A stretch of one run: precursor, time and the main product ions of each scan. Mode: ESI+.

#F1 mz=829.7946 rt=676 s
- <10%: 828.2867 824.5616 812.4914 811.4839 810.6996 810.3905 795.4417 783.6530 783.3859 756.2634 542.1403 541.1530 540.9531 540.1696 523.1019 263.0193
- 10-50%: 827.6136 786.3252 261.9928 244.0210
- >50%: 785.2976 784.3479

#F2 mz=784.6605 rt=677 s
- 10-50%: 782.4872 768.3768 767.5242 767.2101 766.5968 748.4801 620.2361 605.2622 603.4370 568.4170 540.8107 523.0310 499.1764 498.1209 392.0969 380.1588 263.0128
- >50%: 766.3686 765.3937 764.4547 261.9404 243.9647

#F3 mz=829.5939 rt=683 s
- <10%: 824.5940 813.4637 786.2708 756.3807 588.3347 542.1075 477.2546 399.0960 380.0703
- 10-50%: 812.3987 811.3920 810.4754 809.7164 785.3328 783.7761 750.3251 541.0266 398.0894 261.9677 243.9971
- >50%: 827.6934 784.3488

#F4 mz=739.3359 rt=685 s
- <10%: 722.3423 702.3673 655.2259 409.1278 381.1074 364.9843 286.9716
- 10-50%: 737.5467 721.4518 720.5128 720.2477 719.4792 494.0427 459.1031 457.0274 439.0314 438.0579 328.1211 313.9934 309.0242
- >50%: 456.0643 327.0143

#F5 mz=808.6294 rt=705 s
- <10%: 805.5667 803.5419 791.5226 790.5009 789.4609 788.5208 671.4593 670.4705 669.3953 668.4777 646.3699 645.1960 399.1836 394.1148 384.0333 380.1809 341.1443 326.0641
- 10-50%: 806.5744 398.1645 397.1491
- >50%: 396.1591

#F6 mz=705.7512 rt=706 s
- <10%: 689.5069 688.5070 686.3524 685.2906 660.2668 647.2817 645.2994 617.4719 562.1783 463.1345 450.1051 449.0295 425.0449 423.0377 422.0516 406.0912 398.1992 393.1166 380.1472
- 10-50%: 687.4144 314.1440
- >50%: 313.1027

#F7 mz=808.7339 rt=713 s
- <10%: 647.3911 399.1705 380.1013
- 10-50%: 792.4624 791.4857 789.5414 789.3057 788.5213 775.3560 773.5233 764.3374 761.3840 646.2875 645.2054 495.1064 398.1422 397.1940 394.1860 384.9738
- >50%: 806.6447 790.5753 396.1354

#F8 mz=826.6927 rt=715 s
- <10%: 822.5868 821.6028 810.6323 807.4517 791.5714 698.6627 686.5046 655.4986 427.1699 426.1841
- 10-50%: 824.8537 823.6018 809.6205 808.6078 806.6411 790.4860 697.4796 654.4940 398.1889 381.2116 380.1698
- >50%: 824.6097

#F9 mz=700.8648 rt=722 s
- <10%: 681.1965 666.5757 665.4731 663.3265 646.6163 619.2974 557.0845 536.2719 443.0067 442.1479 421.0330 420.0522 380.1555 330.9318 312.0571 282.1046 245.0455
- 10-50%: 684.5265 683.6156 683.3569 664.6268
- >50%: 682.5637

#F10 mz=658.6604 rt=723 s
- 10-50%: 642.5219 641.5468 640.8985 639.3075 638.1163 630.3974 623.2595 622.9321 622.3350 557.2419 556.1797 403.1021 401.0475 391.2092 380.4111 378.0246 335.1189 283.9905 274.8654
- >50%: 640.3565 381.1691 380.0784

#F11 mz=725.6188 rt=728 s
- <10%: 708.4922 708.0669 706.8254 706.3967 705.4362 690.4386 423.1400 418.0456 399.1789 395.0426 377.0854 295.0010 251.0824
- 10-50%: 707.5280 695.3147 689.4633 454.0486 436.0950 417.0616 405.1395
- >50%: 453.1091 435.1054

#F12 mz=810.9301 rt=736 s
- <10%: 809.0356 806.7112 793.3995 791.4874 790.5259 753.6450 752.6459 684.5457 672.4941 645.4258 644.4899 398.1483 396.1078 380.1600 342.2277 341.1535 340.0707 326.1676
- 10-50%: 807.7303 671.4832 670.4659
- >50%: 808.6826

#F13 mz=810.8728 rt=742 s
- <10%: 806.4641 805.6299 793.6412 793.3237 792.6593 792.3848 791.5326 790.4877 752.5534 680.4553 672.5406 398.1777 397.0815 396.1324 381.1874 380.1540 341.1486 326.0905
- 10-50%: 807.6197 671.4510 670.4946
- >50%: 808.6622

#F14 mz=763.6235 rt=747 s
- 10-50%: 761.3967 747.5840 747.2570 746.1131 732.3782 682.3963 680.4504 680.1516 663.2637 645.3392 584.1680 569.1782 510.1571 449.0763 408.0875 398.1058 353.1361 293.0917
- >50%: 746.4760 745.3333 744.3853 743.4641

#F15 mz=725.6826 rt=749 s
- <10%: 723.5538 720.4654 705.5787 696.3303 695.3017 689.3889 454.0990 407.0615 393.1891 377.0958 312.0068
- 10-50%: 708.4355 707.4260 707.1633 706.4113 705.3064 436.0833 423.0894 417.1331 405.1029
- >50%: 453.1054 435.1112

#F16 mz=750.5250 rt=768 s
- <10%: 715.5451 706.3689 705.4092 569.2511 551.1136 484.0924 479.1429 457.0170 391.1715 305.9424
- 10-50%: 733.4499 732.4433 731.3708 721.4821 570.3379 497.1606 483.1601 476.0378 475.0012 342.1757 304.9438
- >50%: 341.1501

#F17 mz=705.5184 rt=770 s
- 10-50%: 703.4543 688.4466 667.3602 645.2959 632.4501 617.3712 616.3797 603.3295 573.3384 563.3391 534.1954 450.9509 449.0921 421.1509 407.0920 335.0161 277.0261
- >50%: 687.3605 686.3738 685.4662 615.3130 575.2572

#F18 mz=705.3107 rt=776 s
- 10-50%: 688.2934 685.5094 658.3088 624.2047 552.3564 544.3075 526.2371 501.1017 452.1459 435.0715 391.0816 312.9648 295.0590 290.0656
- >50%: 703.3508 687.3815 686.3333 685.7236 573.3787 502.0704 293.0536 277.0132

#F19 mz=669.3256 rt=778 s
- 10-50%: 667.6701 651.3458 650.2073 649.3497 633.4146 625.2945 623.0851 622.3910 581.2874 501.1600 485.0461 457.2110 383.1250 373.0558 356.9779 335.0934 334.9221 333.1003 331.8740
- >50%: 652.4347 459.1484 330.9332

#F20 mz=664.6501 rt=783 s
- 10-50%: 647.3261 646.3111 645.4399 645.2350 629.4036 619.4137 607.8948 607.2172 603.3588 553.2029 551.1961 491.1135 477.0479 425.3656 390.9211 381.1753 357.0273 337.9592 283.1099 266.9385
- >50%: 408.9653 380.1361

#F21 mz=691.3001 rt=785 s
- 10-50%: 689.4132 675.3881 674.5037 672.5539 672.2715 671.3481 647.3386 631.2874 629.4471 594.1370 576.2857 467.2401 449.0974 430.2716 412.9789 391.0261 309.1368 276.9983 275.9537 275.0842
- >50%: 674.2664 673.3512

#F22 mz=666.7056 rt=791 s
- <10%: 649.2866 607.3969 604.3861 603.0861 585.2717 583.2298 555.2409 410.0992 360.1215 353.1580 285.0760 280.9457 269.1467
- 10-50%: 647.5083 631.2816 381.1239 311.0368 310.0816 284.1678 283.9978
- >50%: 309.0896 283.1178

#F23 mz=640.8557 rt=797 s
- <10%: 623.2570 401.2094 302.9584
- 10-50%: 623.4709 622.3417 621.4011 609.2921 594.2111 593.3655 496.2379 425.9281 398.9594 389.0373 383.9612 359.0255 343.0532 312.0532 311.1381 284.0955 283.2501 255.1654
- >50%: 283.0828

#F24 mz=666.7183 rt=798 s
- 10-50%: 650.3641 650.1490 648.3958 623.4288 609.3772 607.3478 559.3655 553.1469 478.4282 477.0844 428.0847 425.9906 410.0369 403.1789 381.1537 380.1422 353.0716 324.9875 317.0226 310.2978
- >50%: 631.3560 283.1798

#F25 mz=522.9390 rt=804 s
- <10%: 506.3346 315.0839 296.1505 273.8340 268.0988
- 10-50%: 299.1809 271.1714
- >50%: 298.1979 270.1551

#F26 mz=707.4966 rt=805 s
- <10%: 693.2950 677.5253 647.2946 587.1782 583.4594 574.3035 509.1210 496.0968 478.9904 465.0409 451.0876 380.9961
- 10-50%: 690.3583 689.3861 688.4070 663.4324 607.3270 551.2330 519.0759 427.1031 380.1797
- >50%: 705.4467

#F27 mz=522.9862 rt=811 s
- <10%: 503.5312 487.2076 366.2094 356.9545 311.3339 271.1769 268.0463 267.0526 249.0528 146.9593
- 10-50%: 507.2404 461.3032 300.2572 299.2484 297.2100
- >50%: 298.1888 270.2181

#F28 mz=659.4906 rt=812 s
- 10-50%: 630.3141 615.3030 481.1755 475.0589 449.0797 378.1981 305.1046
- >50%: 657.5780 657.4267 643.3311 641.6434 629.3878 613.2197 606.3658 601.3441 599.2759 588.4169 531.2802 463.2094 403.9508 374.9734 354.0531

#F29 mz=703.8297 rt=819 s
- 10-50%: 639.3420 621.3289 615.3710 605.3826 601.2664 575.3030 561.1791 520.3657 449.0712 427.3031 274.9285 272.1155
- >50%: 687.3832 685.4433 684.5079 645.4503 476.9602 450.8996 406.9301 392.9539 361.1783 357.0287

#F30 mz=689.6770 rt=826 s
- 10-50%: 671.3826 670.4373 653.3144 645.3932 631.4719 616.5238 561.2516 552.2717 549.3682 505.1236 502.1785 461.0530 393.0927 390.0315 376.0735 364.1369 350.0110 341.1266 334.9430 296.0530 278.0321
- >50%: 276.9621

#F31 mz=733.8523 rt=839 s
- 10-50%: 715.2715 675.3909 657.3548 651.4274 649.8661 575.0531 570.4370 556.3380 555.4156 537.4192 536.5580 536.2441 509.2718 427.8968 424.1781 380.1966 360.0995 303.0983 274.0529 257.1337 220.9595
- >50%: 554.3834

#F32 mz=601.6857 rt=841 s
- <10%: 557.2396 496.2090 457.2758 312.1138
- 10-50%: 566.2421 555.4299 527.4280 518.3660 513.1776 476.6802 438.2092 436.1776 431.0529 414.1216 348.8969 347.0837 222.9281
- >50%: 584.4856 583.5452 582.5626 582.2796 546.2809

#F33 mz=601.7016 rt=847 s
- <10%: 583.5025 554.7076 463.1465 400.0215 377.0832 343.9861 342.2403 330.0211 288.9913 255.2706 191.0840 178.0572
- 10-50%: 585.2090 584.4594 583.2326 566.3032 544.2469 455.1521 438.2065 407.1206 255.9904
- >50%: 582.3833

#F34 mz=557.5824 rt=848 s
- <10%: 391.4000 311.9873
- 10-50%: 541.3339 514.3347 390.9900 319.1776 300.1735 298.3026 174.9904
- >50%: 538.4280 467.2778 414.0220 410.9905 274.0216 164.9787

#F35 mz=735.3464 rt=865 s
- <10%: 655.3325 521.1035 517.1721 503.2553
- 10-50%: 733.5713 732.5203 731.6285 715.5336 653.8339 652.9230 610.0852 518.8469 518.1323 515.2095 386.0295 385.0692
- >50%: 654.2973 653.2910 520.1829 519.2217 502.1591 501.1483

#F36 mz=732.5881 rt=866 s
- <10%: 716.3943 715.3038 688.6794 676.3342 534.1354 519.3096 515.2496 397.0384 385.2194
- 10-50%: 717.7412 715.9998 654.2684 520.1887 517.1022 503.1409 502.2326 500.8171 386.1362 384.9987
- >50%: 653.2982 519.1458 501.1771

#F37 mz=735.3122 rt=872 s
- 10-50%: 733.4631 719.2044 718.3622 717.4056 699.4124 689.5493 688.1707 663.3672 658.3350 610.1158 574.5237 519.1564 501.2704 463.9919 436.2432 435.0889 317.1468 289.0605 275.1465
- >50%: 717.3209 716.4799 716.2102

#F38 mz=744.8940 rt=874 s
- <10%: 735.6703 665.3839 609.2408 608.3016 551.2184 463.1103
- 10-50%: 664.3738 607.3249
- >50%: 663.3956

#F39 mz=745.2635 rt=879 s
- <10%: 741.5756 739.5248 738.7126 730.6163 676.2402 667.4196 666.4914 662.8094 657.5735 651.2717 609.3297 608.2419 567.5840 551.2205 275.0532
- 10-50%: 665.3425 664.3977 607.2937
- >50%: 663.3540

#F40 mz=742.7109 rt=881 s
- <10%: 663.9761 608.2599
- 10-50%: 664.3232 607.2870
- >50%: 663.3752

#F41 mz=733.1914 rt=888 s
- <10%: 716.2480 715.5421 714.4322 697.3757 689.5139 655.3768 653.8508 652.7944 635.2701 549.3032 517.0279 506.2103 480.3608 480.1068 472.2202 452.0698 414.0528 406.2407 396.0534
- 10-50%: 654.3819 454.1794
- >50%: 653.3075

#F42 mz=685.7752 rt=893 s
- 10-50%: 667.3052 644.3972 641.6178 625.5552 596.1151 529.2404 515.1781 513.2537 489.2421 443.1479 377.0526 342.0529 308.0214 222.0877
- >50%: 667.6602 599.3969 589.0757 429.0275 423.0551 316.1470 275.7405 274.9550

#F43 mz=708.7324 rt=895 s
- <10%: 689.2102 672.1157 665.3379 609.2532 608.5193 608.2341 606.5640 595.1812 590.2101 552.1260 551.1295 534.2575 528.3655 526.1160 480.0844 451.1016 429.0614 377.0847 356.0219
- 10-50%: 664.3130 607.2823
- >50%: 663.3845

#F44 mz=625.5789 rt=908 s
- 10-50%: 608.5898 608.3336 597.3033 590.3040 588.2531 521.2076 519.4919 483.3342 467.1466 458.1156 393.2071 370.9901 361.0219 342.8956 338.1464 312.9901 304.8654 273.0217 228.9907
- >50%: 607.3345 557.2292 314.2606

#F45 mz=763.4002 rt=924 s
- <10%: 746.3095 745.4593 705.5530 545.9908 531.1667
- 10-50%: 761.1926 760.8680 760.4294 683.3569 681.9906 681.6835 681.2560 663.0560 549.2850 548.2583 547.1412 544.3179 529.2860 414.1887 413.0789
- >50%: 682.3182 530.2127

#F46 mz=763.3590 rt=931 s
- 10-50%: 744.2139 730.6786 691.3871 682.4332 674.3344 671.3969 663.3972 655.4908 599.2102 548.1000 546.0852 529.2722 507.9602 477.3031 433.1147 407.0845
- >50%: 717.4909 676.8032 491.0626 481.0096 479.1156 352.8794

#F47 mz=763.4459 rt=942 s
- <10%: 760.5182 759.8295 683.9863 682.9858 680.6694 680.5386 664.3633 663.4014 562.2286 561.2394 560.9172 543.1296 413.0852 250.9330
- 10-50%: 683.3533
- >50%: 682.3546 681.3719

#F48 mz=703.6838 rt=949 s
- 10-50%: 685.2126 666.4920 659.4582 631.4280 570.3350 504.1467 439.1141 436.1137 427.1461 423.1778 419.9907 402.1778 379.1765 233.8645
- >50%: 701.7403 622.4593 620.1168 569.2866 539.3757 531.0844 419.0569 361.0857

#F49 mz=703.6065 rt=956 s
- 10-50%: 701.4677 684.3852 672.4291 669.3342 599.5534 504.1135 477.1156 398.9280 384.9283 309.7405 212.9903
- >50%: 685.3518 671.4673 657.3353 622.5219 591.4905 577.2334 463.1780 446.9128 366.8347 334.0221 290.8961

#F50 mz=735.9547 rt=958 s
- <10%: 696.4905 637.0842 617.4157 574.4266 557.4448 556.2793 539.3656 538.5262 538.3342 499.1552 483.1691 475.1847 412.1882
- 10-50%: 616.3893 498.2273 481.1322 474.2049 457.1906 236.0262
- >50%: 615.3718 480.1991 456.1825

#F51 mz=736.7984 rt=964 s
- <10%: 718.5738 615.3781 575.3447 574.3619 559.3976 558.4344 556.4104 539.4466 499.3347 499.1629 482.1853 280.1077 276.1702
- 10-50%: 538.3365 498.1844 481.2126 480.1848 475.2060 457.1793 236.0131
- >50%: 474.2219 456.1833

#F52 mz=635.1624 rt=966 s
- 10-50%: 633.3755 618.5218 617.5219 616.9600 616.3973 614.3034 601.8340 590.9589 588.0543 551.5247 551.2723 421.2475 412.8968 411.2411 378.9906 317.0842 315.9905 267.0530 255.2092 202.8654
- >50%: 633.2791 615.2413

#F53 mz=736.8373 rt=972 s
- <10%: 719.5219 617.4605 574.2163 540.4321 499.3220 319.0531 280.2108 259.0991
- 10-50%: 617.3394 616.3542 575.3733 556.3611 538.3739 498.2830 481.2199 474.2843 457.1910 236.0642
- >50%: 735.3312 615.3430 480.1979 456.2070

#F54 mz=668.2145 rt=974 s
- <10%: 651.5244 651.3027 649.3680 614.3343 607.1157 586.8147 537.2406 531.3457 519.3655 487.0531 482.1483 469.0861 436.0546 390.0224 386.3044 366.1154 326.9906 310.9943 229.1795
- 10-50%: 588.3021 586.3281
- >50%: 587.3081

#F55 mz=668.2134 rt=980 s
- <10%: 429.0216 413.0844 411.2115 410.8024 366.2125 336.9890 311.2048
- 10-50%: 666.4714 621.4912 607.2411 589.0217 588.3263 586.2598 568.3343 540.4598 498.4281 495.2092 494.0837 468.1780 453.0856 384.9791
- >50%: 587.2477

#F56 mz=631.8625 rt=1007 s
- <10%: 630.2715 614.4282 585.2426 551.2109 546.2661 508.1788 436.9906 410.0503 375.8951 307.9897
- 10-50%: 586.3354 570.8340 548.2720 455.2726 450.2091 382.9595 375.0536 331.2094 319.1520
- >50%: 319.0400

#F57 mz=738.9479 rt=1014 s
- <10%: 695.9705 656.1574 577.5443 575.7380 561.4146 545.7491 539.4994 480.1411 460.0844 447.0673 396.1257 294.1314 260.0620
- 10-50%: 577.3142 576.3643 560.4794 559.4041 300.2026 277.0988 276.1559 259.0855
- >50%: 558.4271

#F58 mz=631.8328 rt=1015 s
- 10-50%: 615.1467 613.6153 587.3655 437.1158 389.7406 382.7719 321.0749 318.1478 293.0528 281.2094 270.8652 181.1153
- >50%: 614.2415 612.6154 588.3015 531.1226 481.0823 463.2458 375.1091 360.9909 319.0114 200.1469

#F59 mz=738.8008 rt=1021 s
- <10%: 716.9484 698.0994 697.1749 696.1663 695.7595 561.4996 546.5399 480.2636 456.2628 396.1899 338.1703 300.1240 294.1285 260.1190
- 10-50%: 577.4209 576.3934 560.4463 559.4198 277.1551 276.1502 259.1317
- >50%: 558.4042

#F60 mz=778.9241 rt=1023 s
- <10%: 762.5674 759.9999 759.4199 738.1378 658.3668 655.5845 498.0810 491.9287 478.1644 463.0865 348.0457
- 10-50%: 761.5696 760.6481 736.0345 617.4457 616.4039 599.3547 598.4932 524.1807 506.1061 497.1718
- >50%: 496.1482

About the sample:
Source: Fungi
Mass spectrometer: amaZon X
Study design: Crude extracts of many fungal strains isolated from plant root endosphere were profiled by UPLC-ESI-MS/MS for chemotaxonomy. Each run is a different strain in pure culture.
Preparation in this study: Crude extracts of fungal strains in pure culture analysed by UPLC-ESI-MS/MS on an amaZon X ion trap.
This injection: setting: root endosphere isolate; material: crude extract of pure fungal culture; method: UPLC-ESI-MS/MS, amaZon X
Project: Metabolomics-based chemotaxonomy of root endophytic fungi - UPLC-ESI-MS/MS dataset
Accession: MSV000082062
